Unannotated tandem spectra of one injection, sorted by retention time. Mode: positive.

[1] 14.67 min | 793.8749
high (above 40% of base peak): m/z 793.8687
mid (10-40%): m/z 482.8027; 554.3733; 734.9028; 741.8250; 745.1786; 760.1609; 770.8655; 774.1900; 777.4717; 790.8751; 791.2811
low (below 10%): m/z 254.9807; 352.7902; 424.2833; 634.4226; 693.2073; 710.9838; 732.5038; 740.1680; 743.4520; 755.2579

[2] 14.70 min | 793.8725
high (above 40% of base peak): m/z 793.8687
mid (10-40%): m/z 108.0843; 373.2365; 409.2662; 483.3232; 561.1934; 569.8450; 682.2003; 685.1925; 745.1515; 751.0214; 754.7438; 755.4619; 758.0170; 758.2635; 774.8638; 775.1705; 780.2659; 788.9118; 791.2775; 791.5023; 792.0385

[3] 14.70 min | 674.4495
high (above 40% of base peak): m/z 674.4550
mid (10-40%): m/z 226.9457; 252.8781; 268.8318; 336.8062; 401.2660; 403.2499; 418.7426; 437.2740; 494.6511; 506.2534; 527.3495; 612.3902; 625.6804; 659.6902; 659.9186; 660.1793; 670.9513; 671.4564; 671.5804; 672.1331; 672.8291

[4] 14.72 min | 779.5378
high (above 40% of base peak): m/z 779.5294
mid (10-40%): m/z 108.0864; 158.0878; 289.9361; 496.3265; 545.0134; 577.8739; 606.4212; 660.1899; 663.2207; 706.9568; 721.8939; 722.6909; 722.9691; 725.4790; 726.1570; 726.5217; 743.9680; 755.6083; 759.5123; 759.8660; 775.8359

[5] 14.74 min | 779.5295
high (above 40% of base peak): m/z 779.5328
mid (10-40%): m/z 296.9043; 380.2558; 499.9785; 562.8688; 620.9059; 666.4075; 674.6996; 718.2091; 726.5060; 726.8756; 735.9935; 740.2814; 740.7417; 755.8273; 759.5022; 759.8213; 759.8776; 760.1772; 765.7852; 766.0056; 777.0173

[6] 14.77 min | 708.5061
high (above 40% of base peak): m/z 495.2628; 551.3327; 607.3895; 608.3932; 663.4529; 664.4543
mid (10-40%): m/z 366.8864; 386.8112; 402.7625; 439.2024; 496.2668; 505.3106; 538.9528; 551.4204; 552.3431; 665.4440; 671.4566; 675.1904; 692.1912; 695.9611; 706.1356; 706.9726

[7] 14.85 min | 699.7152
high (above 40% of base peak): m/z 226.9499; 699.7158
mid (10-40%): m/z 107.9726; 158.9634; 190.9009; 191.9005; 238.1483; 238.8214; 238.9475; 257.1624; 274.9243; 377.2461; 512.9793; 529.3259; 538.8564; 595.3711; 652.1756; 680.4394; 681.9614; 685.7607; 696.9539; 697.2009

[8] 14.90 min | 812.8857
high (above 40% of base peak): m/z 812.8844
mid (10-40%): m/z 175.9548; 184.0719; 238.9104; 401.0188; 479.0534; 496.8267; 713.4958; 718.2350; 747.7395; 759.5353; 759.8394; 764.5238; 773.2597; 773.4811; 774.8544; 791.7874; 794.1973; 794.7920; 795.3082; 809.1995; 810.0394

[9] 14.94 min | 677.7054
high (above 40% of base peak): m/z 677.7028
mid (10-40%): m/z 137.1062; 166.9237; 272.0532; 324.7107; 343.9631; 363.0831; 385.2591; 528.3193; 546.3571; 609.4146; 646.7033; 656.1615; 662.9389; 663.2003; 663.6976; 667.1938; 673.9454; 674.2090; 674.4412; 674.7378; 674.9478

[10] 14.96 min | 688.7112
high (above 40% of base peak): m/z 688.7065
mid (10-40%): m/z 90.1186; 144.0766; 156.9512; 216.9178; 248.1595; 286.8302; 326.9128; 381.2383; 382.2337; 396.2429; 438.2737; 508.6568; 548.8533; 570.3776; 596.0756; 674.4515; 674.6996; 675.4287; 685.2024; 685.4456; 685.6918

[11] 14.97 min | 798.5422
high (above 40% of base peak): m/z 226.9510; 798.5455
mid (10-40%): m/z 218.0092; 294.9425; 336.8104; 431.4011; 458.2325; 525.8414; 632.4395; 668.4384; 696.9639; 711.2230; 721.0226; 745.1724; 745.5292; 762.0172; 764.5245; 774.8607; 778.8405; 785.4447; 793.2225; 795.7945

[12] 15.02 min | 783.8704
high (above 40% of base peak): m/z 783.8704
mid (10-40%): m/z 151.0975; 236.9244; 368.9870; 438.2944; 438.7904; 467.3260; 703.1940; 717.6063; 737.0952; 739.4962; 739.9773; 743.0291; 743.9788; 762.9458; 764.1879; 764.2047; 764.4748; 764.8725; 769.2527; 779.8378; 780.5027

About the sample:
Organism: Mus musculus
Mass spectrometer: maXis
Study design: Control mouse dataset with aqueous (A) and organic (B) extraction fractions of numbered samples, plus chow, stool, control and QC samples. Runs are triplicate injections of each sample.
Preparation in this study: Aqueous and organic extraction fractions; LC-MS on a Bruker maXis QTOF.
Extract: aqueous
Data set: Mouse dataset
Accession: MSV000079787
